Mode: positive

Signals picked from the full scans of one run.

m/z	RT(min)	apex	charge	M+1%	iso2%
149.936	19.24	4.4e1	-	-	-
161.968	19.24	4.1e1	-	-	-
488.746	19.24	3.2e1	-	-	-
149.026	19.24	2.6e1	-	-	-
102.964	19.24	2.5e1	-	-	-
147.943	19.25	7.3e1	-	-	-
383.838	19.25	4.7e1	-	-	-
155.975	19.25	2.4e1	-	-	-
339.815	19.27	4.8e1	-	-	-
345.818	19.27	4.0e1	-	-	-
407.736	19.28	2.8e1	-	-	-
344.814	19.29	3.1e1	-	-	-
306.895	19.29	2.3e1	-	-	-
337.817	19.31	3.0e1	-	-	-
223.062	19.31	3.9e1	-	-	-
298.079	19.31	2.9e1	-	-	-
133.929	19.31	2.4e1	-	-	-
302.855	19.32	2.3e1	-	-	-
388.844	19.33	3.3e1	-	-	-
188.976	19.33	3.3e1	-	-	-
407.748	19.34	3.0e1	-	-	-
297.079	19.36	7.6e1	-	-	-
487.735	19.36	3.7e1	-	-	-
337.808	19.36	2.5e1	-	-	-
246.862	19.36	2.3e1	-	-	-
142.989	19.37	7.7e1	-	-	-
344.813	19.37	3.8e1	-	-	-
380.840	19.38	6.1e1	-	-	-
486.735	19.39	2.9e1	-	-	-
376.838	19.41	2.5e1	-	-	-
306.886	19.42	2.6e1	-	-	-
382.836	19.42	5.7e1	-	-	-
340.819	19.43	3.0e1	-	-	-
